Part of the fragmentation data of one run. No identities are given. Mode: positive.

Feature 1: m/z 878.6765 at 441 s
# mass|Abund %
85.104|8
89.063|43
113.136|7
117.095|11
127.152|8
133.091|100
134.094|7
175.103|8
177.119|59
183.218|21
221.147|17
227.246|8
265.175|8
271.274|14
315.302|12
861.650|22
862.656|13
878.678|95

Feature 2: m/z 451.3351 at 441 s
# mass|Abund %
80.058|6
85.104|17
87.046|6
89.063|71
102.070|10
103.042|15
124.086|14
131.073|6
133.091|100
134.094|7
144.081|8
177.119|47
178.122|7
221.147|9
251.090|5
289.172|8
333.203|10
385.322|6

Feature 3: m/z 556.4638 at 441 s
# mass|Abund %
71.089|6
85.104|10
87.047|5
89.063|72
102.071|8
113.137|4
117.095|5
124.086|7
131.076|5
133.091|100
134.094|7
146.099|5
155.107|6
169.202|6
177.119|47
221.146|7
371.242|5
539.437|8

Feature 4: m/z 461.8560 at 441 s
# mass|Abund %
85.103|15
89.063|100
133.090|100
177.118|44
221.144|11
239.163|11
251.091|12
275.199|11
277.108|15
389.275|16
399.088|11
415.289|15
428.290|98
428.790|51
433.298|19
439.278|14
459.332|78
460.332|18

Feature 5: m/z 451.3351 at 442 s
# mass|Abund %
71.088|11
85.104|20
87.047|14
89.063|76
102.070|10
103.043|26
103.078|9
124.086|12
131.075|11
133.091|100
134.094|7
144.083|10
177.119|36
207.132|7
221.149|10
333.202|9
375.214|8
428.287|11

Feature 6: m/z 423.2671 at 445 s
# mass|Abund %
106.993|1
134.989|11
153.000|45
154.004|2
162.985|35
163.988|1
171.012|1
180.996|100
182.000|5
183.000|1
199.008|15
237.061|5
255.072|1
311.138|1

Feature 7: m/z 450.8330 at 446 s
# mass|Abund %
71.089|6
73.032|7
85.104|15
87.046|12
89.063|68
102.072|9
103.043|24
121.091|7
124.086|10
133.090|100
144.082|7
177.118|39
183.217|6
207.130|9
333.202|9
377.228|8
448.257|8
449.305|7

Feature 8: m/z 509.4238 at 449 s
# mass|Abund %
85.104|18
89.063|76
133.090|100
177.119|44
257.057|13
285.049|14
296.203|32
296.706|12
341.119|14
367.095|41
369.186|13
385.105|24
397.182|17
423.162|13
441.172|71
445.247|41
507.219|18
507.327|72

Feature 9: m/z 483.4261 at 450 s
# mass|Abund %
71.088|10
85.104|19
89.062|83
99.120|4
113.136|5
127.152|6
133.090|100
134.094|6
151.102|4
177.118|40
183.217|11
195.130|8
239.157|9
271.273|4
283.185|40
284.189|5
465.396|18
466.398|4

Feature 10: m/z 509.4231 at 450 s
# mass|Abund %
71.088|11
85.104|20
89.063|78
133.090|100
134.094|6
177.118|36
183.218|7
228.984|6
239.162|5
255.239|10
274.193|5
296.203|6
327.211|11
367.093|11
441.166|10
443.354|7
445.252|8
507.330|48

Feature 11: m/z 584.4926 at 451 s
# mass|Abund %
85.104|12
87.046|6
89.063|54
103.042|15
117.094|6
127.152|6
133.090|100
134.094|9
177.118|48
221.145|9
265.175|6
270.327|6
283.186|7
329.317|6
371.240|25
567.468|30
568.469|10
584.496|9

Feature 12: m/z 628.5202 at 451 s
# mass|Abund %
85.104|13
89.063|49
103.043|13
113.135|7
133.090|100
134.092|7
141.169|7
177.118|52
178.120|7
221.146|13
329.317|6
337.116|29
338.120|8
371.243|6
415.268|22
611.495|27
612.499|13
628.525|23

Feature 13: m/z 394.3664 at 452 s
# mass|Abund %
71.088|14
83.089|4
85.104|23
89.062|100
90.066|7
99.119|5
107.073|7
113.135|4
127.151|3
133.090|85
134.093|6
151.101|23
177.118|19
183.217|4
195.129|87
196.133|8
377.338|13
378.346|3

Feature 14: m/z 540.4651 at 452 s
# mass|Abund %
85.104|13
89.063|54
103.042|17
113.136|6
127.151|9
133.090|100
134.094|8
177.118|40
178.122|8
221.145|11
239.157|9
283.183|6
285.290|5
327.212|39
328.217|6
523.436|28
524.443|7
540.465|6

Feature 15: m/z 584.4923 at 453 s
# mass|Abund %
71.088|6
85.104|13
89.062|45
103.042|11
113.136|5
133.090|100
134.094|8
141.168|7
177.117|49
178.121|6
221.145|9
270.325|5
285.288|6
327.213|6
371.240|26
567.468|31
568.472|11
584.493|15

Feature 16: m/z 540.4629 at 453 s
# mass|Abund %
71.088|7
85.104|18
89.062|52
103.042|14
113.136|5
127.151|6
133.090|100
134.093|7
141.167|5
177.117|39
195.128|5
221.145|8
239.157|6
283.183|10
327.212|32
523.437|26
524.442|9
540.462|5

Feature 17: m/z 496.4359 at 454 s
# mass|Abund %
71.088|8
85.103|23
87.047|11
89.062|63
99.120|5
103.042|24
131.075|6
133.090|100
134.093|10
177.118|39
195.129|9
239.156|7
283.185|40
284.188|6
297.166|6
479.411|22
480.413|9
493.365|6

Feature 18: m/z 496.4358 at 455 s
# mass|Abund %
71.088|7
85.103|20
87.046|5
89.062|61
99.119|6
103.041|15
133.089|100
134.095|6
141.169|6
151.101|5
177.117|43
195.127|10
221.146|5
239.155|11
283.184|35
479.410|17
480.412|7
493.365|10

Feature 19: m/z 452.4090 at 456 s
# mass|Abund %
71.088|19
85.103|35
89.062|68
103.041|34
133.089|100
151.101|15
177.116|31
189.170|23
195.131|17
207.180|29
229.167|37
233.161|21
239.158|64
247.180|13
395.218|14
435.382|19
436.384|15
437.360|16

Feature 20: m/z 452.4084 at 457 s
# mass|Abund %
71.089|19
85.103|29
89.062|75
103.041|25
133.089|100
151.100|12
177.117|35
189.169|18
195.129|14
207.130|12
207.182|31
229.166|39
233.162|24
239.157|60
247.176|13
395.220|19
435.385|26
437.354|25

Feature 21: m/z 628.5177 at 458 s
# mass|Abund %
85.104|10
89.062|52
127.152|9
133.089|100
134.093|12
141.168|8
177.117|51
221.144|10
261.117|15
311.264|9
329.318|7
337.115|39
338.119|11
409.138|14
415.266|24
611.492|25
612.495|10
628.518|25

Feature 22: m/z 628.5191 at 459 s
# mass|Abund %
85.104|9
89.062|52
133.089|100
134.093|9
177.117|49
221.145|12
261.118|28
311.264|10
329.315|8
337.114|39
338.117|9
409.139|26
415.266|20
507.214|10
611.493|22
612.495|9
625.411|9
628.519|21

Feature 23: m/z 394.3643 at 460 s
# mass|Abund %
71.088|15
85.103|23
89.062|100
90.066|10
99.119|3
107.073|8
113.134|3
127.151|3
133.089|91
134.092|6
151.100|19
177.116|17
183.217|3
195.128|81
196.131|7
337.114|3
377.338|10
378.344|3

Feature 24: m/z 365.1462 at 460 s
# mass|Abund %
89.064|6
105.036|5
133.103|3
243.107|4
349.214|3
365.146|100

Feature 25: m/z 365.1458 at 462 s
# mass|Abund %
89.063|4
105.037|3
151.101|3
243.101|6
365.146|100

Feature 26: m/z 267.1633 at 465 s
# mass|Abund %
84.962|10
98.986|11
135.010|5
144.996|6
163.007|17
181.018|10
249.151|21
250.156|5
265.148|13
267.163|100

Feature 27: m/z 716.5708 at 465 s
# mass|Abund %
85.103|9
89.062|50
99.119|8
117.093|7
127.150|12
133.089|100
134.092|7
141.167|9
177.117|62
197.231|22
221.144|15
265.171|8
285.286|13
503.321|10
699.544|28
700.550|13
713.468|10
716.573|42

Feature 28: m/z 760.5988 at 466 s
# mass|Abund %
85.103|8
89.062|39
117.093|10
127.151|8
133.089|100
134.092|9
177.116|57
197.231|20
221.143|14
285.287|10
329.313|8
337.114|16
445.244|12
547.349|12
743.572|22
744.575|12
757.484|8
760.599|49

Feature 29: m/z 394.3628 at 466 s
# mass|Abund %
81.072|11
85.103|21
89.062|100
105.071|11
107.074|8
131.088|8
133.089|75
135.119|7
145.105|25
147.120|15
151.098|15
159.121|28
173.137|8
177.117|15
195.128|61
196.132|13
337.116|11
377.336|9

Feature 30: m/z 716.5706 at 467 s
# mass|Abund %
85.104|12
89.062|44
117.093|7
127.151|8
133.089|100
134.093|6
141.166|8
177.116|55
178.119|7
197.232|18
221.145|15
285.285|9
329.313|11
503.317|13
699.542|20
700.548|10
713.465|13
716.569|38

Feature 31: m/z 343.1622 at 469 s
# mass|Abund %
105.036|85
106.037|5
163.079|100
164.082|7
341.272|25

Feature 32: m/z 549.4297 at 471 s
# mass|Abund %
115.077|2
117.093|12
133.089|5
157.125|3
175.137|9
176.142|2
233.084|7
233.180|4
313.205|2
337.113|45
338.116|8
389.261|4
447.303|4
505.344|2
545.414|4
546.419|100
547.374|58
547.422|27

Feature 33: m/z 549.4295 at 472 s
# mass|Abund %
89.061|3
115.077|4
117.093|18
133.088|5
157.127|3
175.137|14
233.082|8
233.180|6
313.206|3
337.112|52
338.116|10
389.262|5
447.299|5
505.342|3
545.408|4
546.419|100
547.374|68
547.419|35

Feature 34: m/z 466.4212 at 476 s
# mass|Abund %
85.101|31
89.061|63
133.087|100
135.116|41
239.157|73
261.117|59
337.112|32
449.390|40
463.312|93
464.350|40
464.436|87

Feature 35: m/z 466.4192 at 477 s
# mass|Abund %
89.061|42
90.062|19
133.089|100
161.137|24
177.114|21
239.156|62
261.116|31
337.116|30
411.339|35
463.303|53
463.339|74
464.323|41
464.439|72

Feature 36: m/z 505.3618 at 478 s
# mass|Abund %
89.061|1
133.088|2
156.076|2
186.091|1
227.129|1
267.156|1
337.164|2
377.202|1
449.311|2
465.345|1
467.359|1
479.356|1
485.346|1
501.382|1
502.390|35
503.343|8
503.393|12
505.361|100

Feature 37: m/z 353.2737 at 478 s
# mass|Abund %
333.208|5
351.221|100
353.273|13

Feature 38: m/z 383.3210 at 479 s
# mass|Abund %
147.120|5
215.028|5
383.322|100

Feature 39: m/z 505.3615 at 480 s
# mass|Abund %
81.072|1
89.061|1
127.039|1
136.055|1
137.133|1
156.077|1
337.171|2
377.204|1
449.313|2
450.325|1
467.336|1
501.390|1
502.326|2
502.390|34
503.260|1
503.347|7
503.392|9
505.361|100

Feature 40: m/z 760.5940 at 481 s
# mass|Abund %
89.062|8
133.088|20
134.091|4
177.116|8
221.145|6
337.112|22
365.139|4
417.304|5
445.241|19
446.238|7
447.323|5
449.312|100
450.317|21
451.320|4
743.568|3
757.486|7
758.497|6
760.587|5

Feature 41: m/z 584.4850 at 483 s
# mass|Abund %
85.103|10
89.061|72
117.093|10
133.088|100
134.093|15
175.137|8
177.116|51
197.231|17
267.161|20
285.285|15
337.114|10
371.236|15
395.214|10
567.458|25
568.461|10
581.385|12
582.388|8
584.482|12

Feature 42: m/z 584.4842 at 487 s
# mass|Abund %
117.092|100
175.136|39
233.179|26
267.160|79
268.167|23
313.206|34
314.203|22
317.179|64
331.217|34
371.245|28
389.257|43
390.261|33
447.300|72
448.309|25
505.344|66
506.348|34
563.387|37
564.389|35

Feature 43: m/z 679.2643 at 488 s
# mass|Abund %
89.061|1
133.088|2
184.078|2
243.102|1
337.111|54
338.114|9
365.142|100
366.145|26
367.147|3
676.452|2
677.371|1
677.458|5

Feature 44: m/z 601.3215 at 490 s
# mass|Abund %
177.031|2
179.070|11
259.038|14
315.102|37
316.105|5
427.194|2
443.188|3
445.205|1
471.184|10
472.184|2
499.252|10
500.256|3
501.268|4
527.247|15
528.251|4
545.258|16
546.261|5
601.322|100

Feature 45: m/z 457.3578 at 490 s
# mass|Abund %
153.019|2
199.026|5
340.285|2
341.289|3
399.082|2
423.336|6
437.342|2
441.348|5
455.355|4
457.358|100

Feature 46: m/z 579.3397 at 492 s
# mass|Abund %
117.093|5
152.997|9
162.982|6
180.993|49
199.002|10
216.993|8
219.009|8
235.004|37
237.055|9
244.988|19
262.999|100
264.003|10
281.010|4
319.063|16
375.128|5
393.138|6
449.200|8
577.416|4

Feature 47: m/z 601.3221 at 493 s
# mass|Abund %
177.031|3
179.071|15
259.039|18
315.102|43
316.106|6
427.192|2
443.189|4
445.203|2
471.184|11
472.186|2
499.252|12
500.254|3
501.267|5
527.247|17
528.250|5
545.258|17
546.262|5
601.322|100

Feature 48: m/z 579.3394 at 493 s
# mass|Abund %
152.996|7
162.981|8
180.992|41
191.014|4
199.004|8
216.992|9
219.009|10
235.004|34
237.055|9
244.989|19
262.999|100
264.002|10
281.009|4
319.063|15
375.126|4
393.137|6
449.200|6
577.419|4

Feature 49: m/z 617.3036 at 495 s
# mass|Abund %
307.313|13
317.177|50
351.965|12
393.980|13
413.982|11
415.981|14
455.993|14
475.998|16
477.993|42
540.014|98
558.026|28
561.248|14
613.432|13
614.439|46
614.606|33
615.438|53
615.613|21
617.305|100

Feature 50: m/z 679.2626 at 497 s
# mass|Abund %
133.089|2
175.101|1
177.116|1
337.055|1
337.110|47
338.112|9
365.141|100
366.146|21
367.147|4
675.472|4
676.479|8
677.471|8

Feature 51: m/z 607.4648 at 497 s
# mass|Abund %
99.081|18
117.092|100
157.105|13
157.127|14
175.135|55
215.130|60
233.177|29
267.159|20
307.193|13
365.143|26
366.144|16
389.256|12
447.299|12
505.338|11
604.332|14
604.402|15
605.339|32
605.411|34

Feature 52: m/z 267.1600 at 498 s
# mass|Abund %
98.987|4
181.016|4
249.153|28
250.152|4
265.145|9
267.160|100

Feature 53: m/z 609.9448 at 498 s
# mass|Abund %
99.082|11
115.076|17
117.093|100
157.123|17
175.135|85
186.128|11
215.130|43
233.178|50
267.158|14
291.221|15
313.205|15
331.215|15
337.107|10
389.257|21
429.287|10
447.299|19
563.386|21
607.425|34

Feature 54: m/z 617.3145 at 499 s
# mass|Abund %
179.071|8
259.038|10
269.141|26
275.032|9
315.101|30
317.177|27
333.110|8
389.176|8
476.000|9
477.994|12
540.013|31
558.023|12
561.256|11
613.928|16
614.440|14
614.606|12
615.436|23
617.316|100

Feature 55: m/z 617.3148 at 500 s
# mass|Abund %
179.071|12
259.037|15
269.139|24
275.034|8
315.101|31
317.177|9
331.095|9
389.177|13
477.992|5
487.178|5
540.013|20
543.243|8
561.253|12
562.257|5
613.928|10
614.433|9
615.432|10
617.316|100

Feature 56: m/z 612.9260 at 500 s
# mass|Abund %
117.092|14
175.135|11
179.070|4
180.992|7
233.176|5
259.037|5
269.138|10
313.205|6
315.102|14
317.176|6
331.216|5
389.176|5
389.255|9
447.297|10
505.340|8
561.250|4
563.381|8
612.925|100

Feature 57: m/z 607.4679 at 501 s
# mass|Abund %
99.082|14
108.087|12
115.076|13
117.091|100
157.105|13
157.123|16
175.135|70
215.131|13
233.178|48
291.219|11
313.204|21
331.210|15
389.257|34
447.298|27
505.342|30
563.382|19
604.453|26
605.415|17

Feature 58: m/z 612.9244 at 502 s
# mass|Abund %
117.092|15
157.104|4
175.135|12
186.126|3
233.179|5
269.138|5
313.202|4
315.100|8
317.174|6
331.215|6
371.246|4
389.256|12
447.299|11
505.343|12
506.346|4
563.386|7
611.414|3
612.925|100

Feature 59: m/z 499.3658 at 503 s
# mass|Abund %
158.966|4
226.957|2
261.110|6
283.270|2
439.329|3
479.351|3
483.343|2
496.373|4
497.284|4
497.333|7
497.381|18
499.368|100

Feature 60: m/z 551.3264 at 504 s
# mass|Abund %
133.088|4
177.112|2
337.110|4
338.113|3
421.183|2
449.257|10
450.260|2
451.275|5
452.276|1
477.252|10
478.254|2
493.241|1
495.258|2
496.264|2
548.373|3
549.312|10
549.381|7
551.328|100

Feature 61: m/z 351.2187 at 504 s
# mass|Abund %
90.978|4
333.208|5
349.204|21
351.218|100

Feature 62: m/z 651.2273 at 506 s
# mass|Abund %
89.060|2
133.087|2
309.282|42
310.285|8
337.109|100
338.112|22
339.117|2
648.440|3
648.930|1
649.444|3

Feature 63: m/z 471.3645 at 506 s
# mass|Abund %
81.071|3
121.101|3
135.004|3
135.120|3
163.147|2
233.083|3
261.113|5
337.101|3
469.339|6
471.371|100

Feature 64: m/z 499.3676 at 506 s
# mass|Abund %
158.964|2
226.956|2
261.113|4
320.909|1
322.868|1
327.263|1
340.877|1
496.374|2
497.276|4
497.378|11
499.367|100

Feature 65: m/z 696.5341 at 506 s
# mass|Abund %
89.059|3
117.092|1
133.088|9
177.113|4
215.128|1
291.272|1
309.283|100
310.285|23
311.290|2
337.106|2
353.309|2
401.239|2
679.511|3
693.389|2
693.482|5
694.442|2
694.472|3
696.533|3

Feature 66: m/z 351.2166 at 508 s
# mass|Abund %
333.207|12
349.202|26
351.219|100

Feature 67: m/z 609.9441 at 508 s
# mass|Abund %
89.059|4
115.075|8
117.092|4
133.087|3
215.132|2
233.175|2
267.160|2
309.282|100
310.285|17
311.290|3
317.177|4
389.251|2
447.298|2
505.340|3
541.296|3
563.383|2
607.425|5
608.422|3

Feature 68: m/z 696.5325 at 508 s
# mass|Abund %
89.060|3
133.086|5
177.114|2
309.282|100
310.286|24
311.286|2
337.106|2
353.309|1
355.280|1
679.508|2
693.429|1
693.476|3
694.486|1
696.533|3

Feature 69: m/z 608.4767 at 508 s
# mass|Abund %
115.076|21
117.092|5
157.103|3
173.119|3
175.134|3
185.116|2
231.164|3
267.158|4
309.283|100
310.285|18
311.289|4
337.110|3
365.138|4
387.244|3
389.256|5
563.384|2
605.412|12
606.416|5

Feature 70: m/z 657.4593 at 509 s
# mass|Abund %
121.103|1
133.086|2
177.116|1
309.284|4
310.286|5
311.285|4
337.110|1
338.112|1
339.112|1
654.452|2
654.527|1
655.440|3
657.462|100

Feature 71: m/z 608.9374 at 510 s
# mass|Abund %
97.065|5
115.076|25
117.089|4
133.086|7
173.118|3
175.136|5
309.283|100
310.286|23
311.184|4
317.176|4
337.110|4
365.136|3
369.229|3
447.302|3
503.328|4
605.402|7
606.406|5
607.423|15

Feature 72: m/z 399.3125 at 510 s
# mass|Abund %
163.080|5
337.109|22
397.294|5
399.312|100

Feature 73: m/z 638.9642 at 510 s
# mass|Abund %
99.081|14
115.077|18
117.091|100
133.089|13
157.124|21
175.135|79
233.176|47
291.219|19
337.106|15
447.301|21
505.341|17
563.377|16
589.357|16
621.422|13
635.453|25
636.426|12
636.577|26
637.442|33

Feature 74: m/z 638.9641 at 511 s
# mass|Abund %
99.081|19
115.076|15
117.092|100
133.088|12
157.122|25
175.134|71
233.178|45
291.220|13
313.199|16
337.105|12
371.246|13
389.254|20
447.297|22
505.332|20
563.382|19
635.447|21
636.447|18
637.447|18

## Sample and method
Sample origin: Homo sapiens
Acquired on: impact
Run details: material: feces; extract: methanol-water (1:1); clinical group: type 1 diabetes; method: C18 reverse phase, positive ESI, Bruker Maxis Impact
Title: SEED Grants - - Fecal
MassIVE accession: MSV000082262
